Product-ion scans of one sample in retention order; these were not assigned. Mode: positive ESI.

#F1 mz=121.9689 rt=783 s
LARGE (30-100%)	55.0180 62.9289 65.0396 66.0398 67.0550 69.0326 80.0473 81.0693 82.9386 105.0689 107.0496 107.0696 108.0579 121.9694

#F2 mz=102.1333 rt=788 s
LARGE (30-100%)	58.0650 59.0600 74.0968
MEDIUM (5-30%)	46.0651 72.0802
SMALL (0-5%)	60.0436 75.0998

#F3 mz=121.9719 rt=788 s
LARGE (30-100%)	51.0198 62.9284 64.9260 95.0502 105.0704 106.0455 108.0575 118.0627
MEDIUM (5-30%)	82.0390 89.9530 91.0556 102.0488 108.9617 111.0291

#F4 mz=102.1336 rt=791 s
LARGE (30-100%)	58.0648 59.0603 74.0965
MEDIUM (5-30%)	46.0645 72.0802
SMALL (0-5%)	47.0737 53.9978 55.0549 60.0630

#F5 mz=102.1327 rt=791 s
LARGE (30-100%)	58.0649 59.0602 74.0965
MEDIUM (5-30%)	46.0645 72.0804

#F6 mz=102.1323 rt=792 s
LARGE (30-100%)	58.0648 59.0601 74.0960
MEDIUM (5-30%)	46.0649 72.0817
SMALL (0-5%)	60.0438

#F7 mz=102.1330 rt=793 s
LARGE (30-100%)	58.0647 59.0604 74.0963
MEDIUM (5-30%)	46.0650 60.0644 72.0803
SMALL (0-5%)	84.0472

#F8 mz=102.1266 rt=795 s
LARGE (30-100%)	58.0650 59.0605 102.1275
MEDIUM (5-30%)	46.0646 72.0804 74.0961
SMALL (0-5%)	60.0638 72.0972 75.0982

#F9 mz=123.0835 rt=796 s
LARGE (30-100%)	123.0804
MEDIUM (5-30%)	62.9276 64.9257 67.0535 77.0388 80.0498 81.0718 93.0695 95.0493 98.9501 104.0519 106.0746 108.0560 119.9049

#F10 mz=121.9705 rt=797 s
LARGE (30-100%)	51.0239 55.0178 62.9281 67.0547 95.0862 105.0703 107.0487 117.9566
MEDIUM (5-30%)	53.0391 54.0425 64.9259 95.0527 103.0547 107.9828

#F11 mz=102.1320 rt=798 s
LARGE (30-100%)	58.0650 59.0603 74.0960
MEDIUM (5-30%)	46.0647 72.0808
SMALL (0-5%)	60.0449 60.0644 73.0852 75.0970

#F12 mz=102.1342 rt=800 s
LARGE (30-100%)	58.0649 59.0602 74.0960
MEDIUM (5-30%)	46.0650 72.0805
SMALL (0-5%)	45.0551 75.0988

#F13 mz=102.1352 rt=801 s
LARGE (30-100%)	58.0653 59.0603 74.0963
MEDIUM (5-30%)	46.0649 72.0805
SMALL (0-5%)	47.0687 58.0162 60.0325

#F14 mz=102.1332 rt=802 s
LARGE (30-100%)	58.0650 59.0604 74.0961
MEDIUM (5-30%)	46.0647 72.0805
SMALL (0-5%)	60.0652

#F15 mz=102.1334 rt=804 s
LARGE (30-100%)	58.0650 59.0602 74.0962
MEDIUM (5-30%)	46.0649 72.0805
SMALL (0-5%)	73.0868 84.0845

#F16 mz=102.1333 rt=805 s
LARGE (30-100%)	58.0649 59.0602 74.0959
MEDIUM (5-30%)	46.0650 72.0804
SMALL (0-5%)	60.0428 60.0634 75.1000

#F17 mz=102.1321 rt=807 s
LARGE (30-100%)	58.0650 59.0604 74.0966
MEDIUM (5-30%)	46.0649 72.0811
SMALL (0-5%)	46.0295 53.0143 53.9975 60.0608

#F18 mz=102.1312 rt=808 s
LARGE (30-100%)	58.0648 59.0601 102.1276
MEDIUM (5-30%)	46.0650 72.0805 74.0963
SMALL (0-5%)	47.0687 60.0464 60.0644

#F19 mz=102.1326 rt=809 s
LARGE (30-100%)	58.0648 59.0603 74.0958
MEDIUM (5-30%)	46.0652 72.0811 75.0993
SMALL (0-5%)	45.0518 46.0480

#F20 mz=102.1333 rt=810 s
LARGE (30-100%)	58.0654 59.0604 74.0964
MEDIUM (5-30%)	46.0652 72.0814
SMALL (0-5%)	53.0145

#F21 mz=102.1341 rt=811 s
LARGE (30-100%)	58.0650 59.0601 74.0965
MEDIUM (5-30%)	46.0650 72.0815
SMALL (0-5%)	45.0520 59.9826

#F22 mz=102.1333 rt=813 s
LARGE (30-100%)	58.0649 59.0601 74.0965
MEDIUM (5-30%)	46.0650 72.0804
SMALL (0-5%)	57.9375 75.1009 89.9172

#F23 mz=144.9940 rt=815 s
LARGE (30-100%)	62.9291 121.9661
MEDIUM (5-30%)	64.9279 91.0542 98.9491 103.9547 118.0643 123.9649 131.9600
SMALL (0-5%)	58.9429 105.9540 126.9695 131.0616 133.9581

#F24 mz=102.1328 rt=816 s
LARGE (30-100%)	58.0649 59.0605 74.0965
MEDIUM (5-30%)	46.0647 72.0803 75.0999
SMALL (0-5%)	45.0340 53.0123

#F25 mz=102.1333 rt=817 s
LARGE (30-100%)	58.0649 59.0600 74.0963
MEDIUM (5-30%)	46.0653 72.0809

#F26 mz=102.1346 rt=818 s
LARGE (30-100%)	58.0650 59.0603 74.0962
MEDIUM (5-30%)	46.0653 72.0813
SMALL (0-5%)	60.0632 75.0995

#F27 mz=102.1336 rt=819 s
LARGE (30-100%)	58.0650 74.0961
MEDIUM (5-30%)	46.0647 59.0605 72.0810
SMALL (0-5%)	53.0103 59.0688 75.0983

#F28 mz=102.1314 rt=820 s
LARGE (30-100%)	58.0652 102.1279
MEDIUM (5-30%)	46.0651 59.0601 72.0805 74.0967
SMALL (0-5%)	75.1016

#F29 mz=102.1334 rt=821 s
LARGE (30-100%)	58.0653 59.0602 74.0961
MEDIUM (5-30%)	46.0646 72.0805
SMALL (0-5%)	75.0992

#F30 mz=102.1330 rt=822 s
LARGE (30-100%)	58.0649 59.0605 74.0961
MEDIUM (5-30%)	46.0652 72.0796
SMALL (0-5%)	45.0549 47.0715 53.0145 75.0983

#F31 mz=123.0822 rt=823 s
LARGE (30-100%)	123.0812
MEDIUM (5-30%)	55.9341 64.9279 79.0528 80.0478 91.0540 95.0856 105.0681
SMALL (0-5%)	55.0525 62.9279 81.0332 81.0704 93.0676 108.0410

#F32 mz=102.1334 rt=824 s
LARGE (30-100%)	58.0650 59.0600 74.0963
MEDIUM (5-30%)	46.0649 59.0679 72.0809
SMALL (0-5%)	53.0127 60.0596 75.0995

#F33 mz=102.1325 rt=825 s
LARGE (30-100%)	58.0651 59.0604
MEDIUM (5-30%)	46.0650 72.0808 74.0967
SMALL (0-5%)	44.9087 75.0999

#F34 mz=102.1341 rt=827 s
LARGE (30-100%)	58.0651 59.0603 74.0965
MEDIUM (5-30%)	46.0644 72.0825
SMALL (0-5%)	75.0997 82.0748

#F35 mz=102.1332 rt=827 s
LARGE (30-100%)	58.0649 59.0603 74.0962
MEDIUM (5-30%)	46.0650 72.0809
SMALL (0-5%)	46.0254 60.0559

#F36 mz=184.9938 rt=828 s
LARGE (30-100%)	108.9583 116.9743 130.1595 131.9743 132.9665 148.9601 149.9877 150.9590 168.0587
MEDIUM (5-30%)	97.9680 117.9801 118.9681 126.9667 151.9858

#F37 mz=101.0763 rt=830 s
LARGE (30-100%)	58.0649 59.0602 74.0961
MEDIUM (5-30%)	46.0650 72.0809
SMALL (0-5%)	47.0651 53.0139

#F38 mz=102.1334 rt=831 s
LARGE (30-100%)	58.0650 59.0600 74.0968
MEDIUM (5-30%)	46.0654 72.0806
SMALL (0-5%)	57.0207 75.0934

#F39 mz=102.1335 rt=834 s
LARGE (30-100%)	58.0650 59.0603 74.0961
MEDIUM (5-30%)	46.0652 59.0679 72.0797
SMALL (0-5%)	59.9332 73.0682 73.0878 76.0253

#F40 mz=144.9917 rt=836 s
LARGE (30-100%)	121.9661
MEDIUM (5-30%)	62.9293 91.0544 98.9494 103.9548 123.9638 131.9602
SMALL (0-5%)	59.0622 64.9271 116.9743 118.0653 123.1359 133.9638 135.9789

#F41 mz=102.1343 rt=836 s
LARGE (30-100%)	58.0650 59.0601 74.0960
MEDIUM (5-30%)	46.0650 72.0805
SMALL (0-5%)	60.0693

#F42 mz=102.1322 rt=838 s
LARGE (30-100%)	46.0653 58.0647 59.0599 74.0962
MEDIUM (5-30%)	60.0439 72.0807
SMALL (0-5%)	56.0516

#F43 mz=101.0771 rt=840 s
LARGE (30-100%)	58.0647 59.0599 74.0966
MEDIUM (5-30%)	46.0648 72.0800
SMALL (0-5%)	59.9305 60.0572 60.0651 74.9283 94.9432

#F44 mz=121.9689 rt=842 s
LARGE (30-100%)	51.0223 53.0377 55.0562 64.9266 79.0535 91.0496 95.0473 105.0444 106.0510 107.0509 116.9518
MEDIUM (5-30%)	106.0732 107.0438 109.9431

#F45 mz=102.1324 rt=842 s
LARGE (30-100%)	58.0650 59.0606 74.0967
MEDIUM (5-30%)	46.0651 59.0693 72.0789
SMALL (0-5%)	53.0136 57.9884 60.0622 61.0344

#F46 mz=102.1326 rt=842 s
LARGE (30-100%)	58.0651 59.0605 74.0961
MEDIUM (5-30%)	46.0653 72.0805
SMALL (0-5%)	58.0123 60.0424 61.9488

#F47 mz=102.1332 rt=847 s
LARGE (30-100%)	58.0651 59.0603 74.0962
MEDIUM (5-30%)	46.0656 72.0812
SMALL (0-5%)	47.0684 60.0427

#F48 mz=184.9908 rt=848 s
LARGE (30-100%)	108.9579 116.9724 118.9659 126.9682 131.9745 132.9664 135.9921 137.9892 148.9618 163.9685
MEDIUM (5-30%)	114.9618 115.9623 133.9725 154.9693

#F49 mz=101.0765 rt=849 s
LARGE (30-100%)	58.0649 59.0601 74.0958
MEDIUM (5-30%)	46.0650 72.0819
SMALL (0-5%)	47.0675 75.1004

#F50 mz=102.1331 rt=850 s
LARGE (30-100%)	58.0650 59.0606 74.0964
MEDIUM (5-30%)	46.0651 72.0808
SMALL (0-5%)	60.0630 73.0884

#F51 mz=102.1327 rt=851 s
LARGE (30-100%)	58.0650 74.0962
MEDIUM (5-30%)	46.0650 59.0601 72.0802
SMALL (0-5%)	60.0652 74.9733 75.0991

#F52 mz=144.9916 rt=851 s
LARGE (30-100%)	62.9286 121.9659 123.9644
MEDIUM (5-30%)	64.9272 93.9589 98.9488 118.0639 122.9666
SMALL (0-5%)	62.9010 95.9538 100.9481 110.9578 120.9650 131.9598

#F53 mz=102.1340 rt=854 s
LARGE (30-100%)	58.0648 59.0600 74.0962
MEDIUM (5-30%)	46.0657 72.0810
SMALL (0-5%)	60.0637 61.0487 63.0473

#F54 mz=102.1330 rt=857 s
LARGE (30-100%)	58.0649 59.0604 74.0963
MEDIUM (5-30%)	46.0644 72.0802
SMALL (0-5%)	57.9828 73.0837

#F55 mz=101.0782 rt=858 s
LARGE (30-100%)	58.0651 59.0604 74.0968
MEDIUM (5-30%)	46.0649 72.0802
SMALL (0-5%)	46.0549 60.0621 75.0992

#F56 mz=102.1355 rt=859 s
LARGE (30-100%)	58.0649 59.0605 74.0966
MEDIUM (5-30%)	46.0652 72.0796
SMALL (0-5%)	55.0546 60.0632 75.0989

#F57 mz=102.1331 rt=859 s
LARGE (30-100%)	58.0650 59.0603 74.0961
MEDIUM (5-30%)	46.0643 72.0801
SMALL (0-5%)	53.0137 55.9346

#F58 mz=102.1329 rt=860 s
LARGE (30-100%)	58.0649 59.0600 74.0961
MEDIUM (5-30%)	46.0653 72.0811
SMALL (0-5%)	56.0374

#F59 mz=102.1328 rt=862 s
LARGE (30-100%)	58.0651 59.0601 74.0962
MEDIUM (5-30%)	46.0648 72.0803
SMALL (0-5%)	53.0131 57.9324 60.0448

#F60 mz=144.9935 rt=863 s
LARGE (30-100%)	62.9294 121.9658 123.9643
MEDIUM (5-30%)	64.9266 91.0544 98.9498 103.9554 120.9510
SMALL (0-5%)	51.9975 65.0393 89.0375 93.9564 102.9564 131.9596

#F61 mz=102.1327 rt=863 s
LARGE (30-100%)	58.0648 59.0598 74.0963
MEDIUM (5-30%)	46.0646 72.0803 75.0988
SMALL (0-5%)	45.0520 60.0637 64.0579

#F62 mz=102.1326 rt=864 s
LARGE (30-100%)	58.0650 59.0606 74.0961
MEDIUM (5-30%)	46.0646 72.0809 75.1015
SMALL (0-5%)	55.0713 59.9305

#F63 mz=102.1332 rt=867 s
LARGE (30-100%)	58.0648 74.0966
MEDIUM (5-30%)	46.0647 59.0602 60.0629 72.0812
SMALL (0-5%)	60.0426

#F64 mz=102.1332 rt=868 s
LARGE (30-100%)	58.0648 59.0599 74.0963
MEDIUM (5-30%)	46.0651 72.0809
SMALL (0-5%)	54.9604 58.0447 73.0869 75.0982

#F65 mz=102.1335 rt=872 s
LARGE (30-100%)	58.0651 59.0599 74.0971
MEDIUM (5-30%)	46.0646
SMALL (0-5%)	72.0790

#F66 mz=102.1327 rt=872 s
LARGE (30-100%)	58.0648 59.0601 74.0963
MEDIUM (5-30%)	46.0652 59.0679 72.0801
SMALL (0-5%)	45.0339

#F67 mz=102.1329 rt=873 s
LARGE (30-100%)	58.0650 74.0963
MEDIUM (5-30%)	46.0645 59.0599 72.0802
SMALL (0-5%)	45.0327 47.0681 60.0424 73.0871

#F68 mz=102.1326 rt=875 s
LARGE (30-100%)	58.0648 59.0606 74.0961
MEDIUM (5-30%)	46.0645 59.0686 72.0814
SMALL (0-5%)	57.9505 62.0253

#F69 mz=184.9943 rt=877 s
LARGE (30-100%)	108.9593 116.9710 118.9672 132.9691 148.9615 150.9573 179.9803
MEDIUM (5-30%)	97.9673 116.9814 117.9785 126.9699 131.9756 133.9734 161.9723

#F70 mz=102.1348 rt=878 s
LARGE (30-100%)	58.0648 59.0598 74.0968
MEDIUM (5-30%)	46.0653 59.0702 72.0814
SMALL (0-5%)	45.0402 45.0523 60.0437 70.0880 75.0992

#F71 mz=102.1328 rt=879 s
LARGE (30-100%)	58.0649 74.0964
MEDIUM (5-30%)	46.0649 59.0601 72.0803
SMALL (0-5%)	47.0696 60.0627 74.8895 100.0957

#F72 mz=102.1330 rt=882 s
LARGE (30-100%)	58.0647 59.0603 74.0962
MEDIUM (5-30%)	46.0648 72.0816 75.0929
SMALL (0-5%)	46.0588 59.0688 75.1011 88.0621

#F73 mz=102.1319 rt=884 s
LARGE (30-100%)	58.0649 102.1280
MEDIUM (5-30%)	46.0650 59.0601 72.0807 74.0965
SMALL (0-5%)	59.0311 59.0697 73.0837 100.1110

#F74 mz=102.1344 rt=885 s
LARGE (30-100%)	58.0649
MEDIUM (5-30%)	46.0652 59.0602 72.0808 74.0959
SMALL (0-5%)	45.0582 47.0676 59.9309

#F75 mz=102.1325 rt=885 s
LARGE (30-100%)	58.0649 74.0967
MEDIUM (5-30%)	46.0655 59.0599 72.0804 72.0853
SMALL (0-5%)	46.9167 53.0150 73.0878 75.1002

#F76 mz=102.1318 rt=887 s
LARGE (30-100%)	58.0651 59.0603 74.0962
MEDIUM (5-30%)	46.0645 72.0798
SMALL (0-5%)	60.0786

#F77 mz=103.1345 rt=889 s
LARGE (30-100%)	58.0649 74.0961
MEDIUM (5-30%)	59.0598 72.0799 103.1310
SMALL (0-5%)	46.0659 59.0682 60.0627 73.0830 75.0990

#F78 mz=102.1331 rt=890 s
LARGE (30-100%)	58.0648 59.0600 74.0966
MEDIUM (5-30%)	46.0651 59.0709 72.0804
SMALL (0-5%)	53.9946 75.1005

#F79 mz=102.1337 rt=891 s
LARGE (30-100%)	58.0651 74.0963
MEDIUM (5-30%)	46.0655 59.0599 59.0688 72.0802
SMALL (0-5%)	46.0583

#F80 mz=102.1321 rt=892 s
LARGE (30-100%)	58.0650 59.0606 74.0966
MEDIUM (5-30%)	46.0644 59.0684 72.0809

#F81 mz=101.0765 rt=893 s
LARGE (30-100%)	58.0652 74.0960
MEDIUM (5-30%)	46.0654 59.0605 72.0808
SMALL (0-5%)	59.0687 59.0854 75.0988

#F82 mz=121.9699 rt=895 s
LARGE (30-100%)	67.0542 89.0372 93.0684 108.9558 121.9675
MEDIUM (5-30%)	62.9298 79.0550 94.0656 95.0492 95.0849 99.9471 109.9772 110.9593 117.9566

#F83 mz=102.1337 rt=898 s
LARGE (30-100%)	58.0651 59.0598 74.0965
MEDIUM (5-30%)	46.0651 58.9764 72.0811 95.8860
SMALL (0-5%)	57.9875

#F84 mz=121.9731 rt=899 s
LARGE (30-100%)	62.9288 64.9262 80.0476 80.0606 94.0667 95.0841 103.0578 105.0435 105.0687 107.0462 108.0681 116.9514
MEDIUM (5-30%)	108.0582 115.9679

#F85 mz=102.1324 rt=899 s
LARGE (30-100%)	58.0651 74.0963
MEDIUM (5-30%)	46.0651 59.0603 72.0810
SMALL (0-5%)	46.0594 58.9324 59.0664 75.1011 99.0038

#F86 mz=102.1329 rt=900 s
LARGE (30-100%)	58.0650 59.0602 74.0964
MEDIUM (5-30%)	46.0645 59.0676 72.0810 75.1003
SMALL (0-5%)	57.9553 60.0640

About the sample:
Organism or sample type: Salinispora arenicola
Acquired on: QToF Bruker Impact 2
Preparation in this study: Solid A1 agar culture 14 days at 28 C, biomass extracted 2 h with ethyl acetate, evaporated; analysed by LC-HRMS/MS on a Bruker Impact II QToF.
Strain: SH-78
Material: culture extract
Medium: A1 solid agar medium
Extract: ethyl acetate
Setting: solid culture
Time: 14 days
Data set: Salinispora Arenicola Culture Solide 14 jours Acetate
Repository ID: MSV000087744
